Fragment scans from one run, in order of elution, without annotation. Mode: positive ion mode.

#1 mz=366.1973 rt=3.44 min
MAIN PEAKS (over 25%) | 88.1134, 279.0937
OTHER PEAKS (up to 25%) | 181.0602, 201.0495, 223.1120, 265.1227, 283.1760, 306.1528, 306.1850, 324.2000, 366.1953

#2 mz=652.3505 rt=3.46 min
MAIN PEAKS (over 25%) | 652.3507
OTHER PEAKS (up to 25%) | 88.1131, 250.1705, 261.1097, 262.1077, 309.2762, 413.2605, 433.1444, 556.1463, 592.3706, 634.3789, 635.3995, 635.4494

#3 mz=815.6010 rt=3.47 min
MAIN PEAKS (over 25%) | 413.2637, 815.5912
OTHER PEAKS (up to 25%) | 184.0727, 425.3236

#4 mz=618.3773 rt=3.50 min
MAIN PEAKS (over 25%) | 618.3774
OTHER PEAKS (up to 25%) | 88.0791, 88.1136, 228.2673, 413.2571, 441.3314, 531.2580, 531.2830, 559.1597, 601.3262, 601.5046

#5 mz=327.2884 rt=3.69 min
MAIN PEAKS (over 25%) | 98.9847, 152.0623, 174.9936, 215.0242, 251.0017, 309.2791, 327.2862
OTHER PEAKS (up to 25%) | 55.0608, 77.0401, 80.9725, 88.1145, 96.0827, 97.1044, 100.1169, 127.0849, 139.9975, 147.1146, 155.0807, 168.0597, 197.1308, 209.1755, 233.0353, 239.2378, 240.1637, 251.0466, 268.1347, 310.1658, 310.2834

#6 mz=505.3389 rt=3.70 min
MAIN PEAKS (over 25%) | 505.3346
OTHER PEAKS (up to 25%) | 59.0634, 115.0874, 133.0670, 133.0752, 149.0210, 188.1497, 219.1355, 338.2239, 413.2625, 470.3449, 488.2863

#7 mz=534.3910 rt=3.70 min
MAIN PEAKS (over 25%) | 88.1128, 534.3895
OTHER PEAKS (up to 25%) | 88.0769, 102.1259, 119.0832, 143.1177, 143.1531, 144.1179, 267.1407, 397.0355, 411.0775, 413.2588, 419.1695, 427.1013, 433.1370, 439.1169, 439.1298, 457.2915, 474.7937, 499.2275, 499.4059, 502.3964, 517.3093, 517.3734, 517.4171

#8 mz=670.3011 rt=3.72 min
MAIN PEAKS (over 25%) | 653.2834
OTHER PEAKS (up to 25%) | 279.1000, 329.0973, 541.1491, 597.2062, 597.2334, 653.3577, 653.5228, 670.3076

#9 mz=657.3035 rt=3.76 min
MAIN PEAKS (over 25%) | 597.4177, 657.3002
OTHER PEAKS (up to 25%) | 120.0850, 219.1775, 229.1178, 266.1749, 267.1266, 267.1790, 317.1653, 317.1831, 413.2496, 413.2690, 414.2487, 553.1920, 566.3620, 570.4319, 584.2461, 592.3859, 597.2973, 597.3679, 598.4103, 616.1627, 616.1832, 621.4145, 640.2973, 640.3197

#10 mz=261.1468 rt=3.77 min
MAIN PEAKS (over 25%) | 98.9769, 99.9786, 141.0069, 158.9969, 160.0332, 220.0621
OTHER PEAKS (up to 25%) | 88.1125, 96.9543, 140.0053, 159.0358, 159.9083, 160.0002, 200.0178, 201.0590, 202.1082, 220.1093, 226.1409, 244.1169, 244.1499

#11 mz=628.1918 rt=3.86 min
MAIN PEAKS (over 25%) | 355.0682, 371.1006, 445.1212, 628.1924
OTHER PEAKS (up to 25%) | 207.0327, 223.0632, 238.1561, 241.0715, 266.9975, 281.0501, 297.0829, 341.0166, 389.1046, 413.2608, 414.2742, 429.0845, 593.1540, 611.1606, 611.3152, 611.4499

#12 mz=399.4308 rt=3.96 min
MAIN PEAKS (over 25%) | 88.1136, 199.0724, 299.1613, 399.4279
OTHER PEAKS (up to 25%) | 57.0739, 59.0635, 71.0926, 101.0950, 102.1301, 129.0538, 243.1092, 310.3077, 316.2294, 338.9598, 339.1163, 381.3051, 381.3384

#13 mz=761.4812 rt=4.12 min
MAIN PEAKS (over 25%) | 219.1739, 761.4811
OTHER PEAKS (up to 25%) | 179.1060, 688.3937, 744.4523

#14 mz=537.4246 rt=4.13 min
MAIN PEAKS (over 25%) | 537.4228
OTHER PEAKS (up to 25%) | 59.0630, 85.0290, 89.1181, 147.1004, 337.1992, 349.2338, 375.2455, 399.0258, 417.2870, 433.2844, 442.1459, 450.2671, 477.1831, 477.3174, 520.3832

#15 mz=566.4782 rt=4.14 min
MAIN PEAKS (over 25%) | 88.1125, 369.3503, 566.4742
OTHER PEAKS (up to 25%) | 161.1307, 243.2059, 479.3709

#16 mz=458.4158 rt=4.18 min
MAIN PEAKS (over 25%) | 88.1135, 398.2962, 458.4177
OTHER PEAKS (up to 25%) | 155.0330, 173.0390, 174.0441, 285.1686, 286.1756, 315.1777, 357.2613, 395.3920, 397.2845, 405.3716, 441.3170, 441.3936

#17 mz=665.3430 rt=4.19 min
MAIN PEAKS (over 25%) | 237.1622, 665.3461
OTHER PEAKS (up to 25%) | 119.0855, 131.0874, 133.0656, 145.1001, 195.1236, 235.1475, 243.0987, 251.1463, 279.1229, 291.1281, 307.1093, 307.1198, 369.2205, 411.1786, 413.1918, 429.1805, 441.1855, 443.1397, 531.2516, 531.2923, 545.1641, 545.2559, 603.4247, 603.4391, 605.4029, 621.2380

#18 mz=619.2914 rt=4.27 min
MAIN PEAKS (over 25%) | 619.2927
OTHER PEAKS (up to 25%) | 117.0090, 339.2495, 361.1550, 407.1186, 414.2634, 417.2090, 473.2780, 477.1499, 507.1646, 533.2145, 563.2212, 589.2814

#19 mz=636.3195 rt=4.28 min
MAIN PEAKS (over 25%) | 619.2930
OTHER PEAKS (up to 25%) | 563.2366, 589.2784, 636.3192

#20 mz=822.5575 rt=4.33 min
MAIN PEAKS (over 25%) | 804.5441, 822.5550
OTHER PEAKS (up to 25%) | 184.0723

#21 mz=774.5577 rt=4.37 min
MAIN PEAKS (over 25%) | 756.5500, 774.5582
OTHER PEAKS (up to 25%) | 184.0728

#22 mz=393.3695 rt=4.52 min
MAIN PEAKS (over 25%) | 149.0225, 150.0262, 151.0282, 393.3721
OTHER PEAKS (up to 25%) | 57.0730, 58.0774, 67.0568, 71.0876, 109.1022, 113.1303, 114.1340, 167.0335, 168.0371, 169.0391, 261.1564, 262.1523, 263.1544, 279.1649, 280.1646, 281.1659

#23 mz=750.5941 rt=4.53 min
MAIN PEAKS (over 25%) | 413.2648, 750.5872
OTHER PEAKS (up to 25%) | 360.3272, 644.2921

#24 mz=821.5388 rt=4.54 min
MAIN PEAKS (over 25%) | 350.1694, 568.3366, 786.5038
OTHER PEAKS (up to 25%) | 184.0710, 201.1575, 219.1729, 384.1560, 385.1560, 393.2805, 413.2684, 429.2379, 430.2441, 431.2232, 431.2440, 431.3906, 512.2629, 603.3175, 638.4755, 762.4791, 762.4962, 804.5023, 804.5248

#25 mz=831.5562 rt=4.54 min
MAIN PEAKS (over 25%) | 441.3016, 831.5624
OTHER PEAKS (up to 25%) | 163.1180, 184.0749, 219.1727, 231.1753, 413.2629, 415.2660, 458.6958, 460.1479, 516.2146, 572.2656, 572.2913, 628.3358, 702.3644, 796.5040, 813.5403, 813.6188, 814.4312, 814.5410, 828.8830

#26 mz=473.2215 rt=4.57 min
MAIN PEAKS (over 25%) | 417.1562, 473.2182
OTHER PEAKS (up to 25%) | 117.0104, 147.0205, 147.1174, 159.0200, 165.0309, 210.9916, 215.0824, 225.0669, 229.0020, 305.0330, 361.0955, 387.1461

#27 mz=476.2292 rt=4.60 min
MAIN PEAKS (over 25%) | 417.1587, 419.1643, 420.1654, 476.2285
OTHER PEAKS (up to 25%) | 57.0730, 147.0183, 148.0235, 148.1200, 166.0350, 167.0391, 216.0804, 228.9998, 231.0107, 271.2014, 272.2093, 305.0284, 307.0407, 336.1837, 347.1767, 361.0963, 362.1001, 364.1040, 393.2188, 393.2439, 403.2391, 418.1413, 418.1610, 459.2876

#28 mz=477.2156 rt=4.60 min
MAIN PEAKS (over 25%) | 279.1143, 335.1765, 361.0963, 417.1580
OTHER PEAKS (up to 25%) | 57.0729, 147.1176, 159.0795, 193.0398, 205.0408, 213.1636, 215.1436, 223.0520, 241.0626, 243.1750, 271.2054, 297.1251, 305.0341, 477.2163

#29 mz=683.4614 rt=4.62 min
MAIN PEAKS (over 25%) | 623.3157
OTHER PEAKS (up to 25%) | 454.1283, 455.1243, 500.4388, 509.1843, 510.1863, 511.1880, 566.2502, 567.2516, 621.3069, 622.3082, 624.4359

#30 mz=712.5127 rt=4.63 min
MAIN PEAKS (over 25%) | 88.1129, 89.1163, 621.3135, 643.3016, 694.3611, 712.5098
OTHER PEAKS (up to 25%) | 609.3215, 621.2701, 643.2641, 644.2924, 668.2849, 695.4105

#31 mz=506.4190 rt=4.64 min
MAIN PEAKS (over 25%) | 88.1129, 506.4131
OTHER PEAKS (up to 25%) | 88.0781, 116.1474, 129.0567, 163.0724, 265.0621, 321.1230, 377.0807, 377.1772, 377.2115, 418.3625, 433.1431, 433.2540, 489.2890, 489.3190, 489.4269

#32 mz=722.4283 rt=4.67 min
MAIN PEAKS (over 25%) | 102.1289, 621.3075, 722.4233
OTHER PEAKS (up to 25%) | 509.1825, 565.2444

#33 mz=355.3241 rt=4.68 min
MAIN PEAKS (over 25%) | 337.3164, 338.3425
OTHER PEAKS (up to 25%) | 57.0709, 69.0706, 71.0876, 83.0880, 97.1053, 139.1007, 265.2524, 303.3026, 337.2995, 355.3210

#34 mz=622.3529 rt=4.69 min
MAIN PEAKS (over 25%) | 454.1256, 509.1837, 510.1862, 566.2482
OTHER PEAKS (up to 25%) | 159.0808, 215.1435, 216.1464, 223.0522, 224.0557, 241.0632, 242.1989, 243.1739, 244.1777, 271.2062, 272.2087, 279.1151, 280.1182, 297.1246, 298.1288, 335.1765, 336.1804, 397.0598, 398.0625, 433.1533, 434.1571, 453.1221, 565.2462, 620.3264

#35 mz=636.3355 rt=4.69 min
MAIN PEAKS (over 25%) | 621.3050
OTHER PEAKS (up to 25%) | 337.1552, 509.1664, 619.2821, 619.3027, 621.2805

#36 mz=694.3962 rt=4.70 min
MAIN PEAKS (over 25%) | 694.3964
OTHER PEAKS (up to 25%) | 74.0984, 184.0731, 509.1895, 565.2447, 579.5303, 621.3068

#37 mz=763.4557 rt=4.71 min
MAIN PEAKS (over 25%) | 143.1538, 763.4464
OTHER PEAKS (up to 25%) | 143.1181, 643.2854, 703.2889

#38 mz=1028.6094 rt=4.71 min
MAIN PEAKS (over 25%) | 621.3058, 638.3326
OTHER PEAKS (up to 25%) | 509.1805, 565.2453, 1028.6050

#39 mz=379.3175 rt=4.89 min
MAIN PEAKS (over 25%) | 296.1606, 379.3172
OTHER PEAKS (up to 25%) | 84.0825, 88.1146, 91.0571, 150.0265, 194.0922, 196.9380, 214.9533, 237.1267, 258.9725, 278.1888, 280.0999, 292.1436, 295.2076, 296.1796, 337.1868

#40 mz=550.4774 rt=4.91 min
MAIN PEAKS (over 25%) | 88.1134, 550.4793
OTHER PEAKS (up to 25%) | 100.1227, 165.0895, 317.1006, 318.0984, 488.8624, 489.2385, 489.2619, 490.2595, 490.2849, 494.2484, 509.3116, 533.4052, 533.4946

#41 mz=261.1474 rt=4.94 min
MAIN PEAKS (over 25%) | 98.9750, 141.0509, 159.0016
OTHER PEAKS (up to 25%) | 54.9880, 81.0702, 99.9768, 140.0017, 140.9973, 141.0048, 141.0108, 159.0323, 160.0002, 160.0361, 178.0608, 201.0222, 201.0633, 219.0845, 219.1629

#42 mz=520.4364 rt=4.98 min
MAIN PEAKS (over 25%) | 88.1134, 520.4359
OTHER PEAKS (up to 25%) | 102.1289, 129.1367, 414.2710, 502.3203, 503.3118

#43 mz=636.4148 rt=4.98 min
MAIN PEAKS (over 25%) | 636.4107
OTHER PEAKS (up to 25%) | 88.1128, 257.1896, 281.0899, 281.1331, 499.3266, 510.1918, 563.2212, 563.2430, 576.3049, 619.2860, 619.3068

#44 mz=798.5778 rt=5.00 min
MAIN PEAKS (over 25%) | 391.2831
OTHER PEAKS (up to 25%) | 149.0226, 167.0344, 184.0731, 261.1472, 279.1607, 408.3125, 638.4542, 697.5221, 713.4921

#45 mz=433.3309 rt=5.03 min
MAIN PEAKS (over 25%) | 149.0216, 433.3277
OTHER PEAKS (up to 25%) | 57.0735, 71.0874, 85.1026, 99.1142, 127.1476, 141.1627, 167.0326, 275.1641, 289.1783, 293.1761, 307.1674, 307.1884, 316.1952, 350.1571, 416.2521

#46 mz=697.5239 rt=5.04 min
MAIN PEAKS (over 25%) | 638.4478, 697.5193
OTHER PEAKS (up to 25%) | 146.9811, 474.4667, 514.4566

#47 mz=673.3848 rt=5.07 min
MAIN PEAKS (over 25%) | 522.3741, 656.4523, 673.3895
OTHER PEAKS (up to 25%) | 102.1288, 184.0699, 386.2954, 504.3684, 521.3779, 521.3950, 578.0646, 614.1660, 615.1755, 656.5058

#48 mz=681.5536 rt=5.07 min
MAIN PEAKS (over 25%) | 622.4750, 681.5490
OTHER PEAKS (up to 25%) | 468.4740, 474.4674, 492.4717, 498.4832, 509.1859, 565.2369, 621.3087, 622.3276, 639.3093

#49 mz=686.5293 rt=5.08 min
MAIN PEAKS (over 25%) | 184.0724, 638.4477, 675.5396
OTHER PEAKS (up to 25%) | 474.4637, 514.4589, 639.4524, 676.5466, 686.5261

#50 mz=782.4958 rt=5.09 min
MAIN PEAKS (over 25%) | 697.5225, 782.5026
OTHER PEAKS (up to 25%) | 184.0752, 514.4572, 599.4643, 617.4113, 638.4462, 682.5530, 700.5351, 720.5087, 764.5544

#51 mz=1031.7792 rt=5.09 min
MAIN PEAKS (over 25%) | 1031.7825
OTHER PEAKS (up to 25%) | 429.3605, 622.3112, 623.2975, 623.3292, 638.4467, 639.4548, 694.5120, 697.5155, 697.5545, 698.5304

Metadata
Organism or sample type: Homo sapiens
Sample: clinical group: scleroderma, low risk of PAH; treatment: rest; method: reversed-phase LC-MS, positive mode, QTOF; material: plasma
Study: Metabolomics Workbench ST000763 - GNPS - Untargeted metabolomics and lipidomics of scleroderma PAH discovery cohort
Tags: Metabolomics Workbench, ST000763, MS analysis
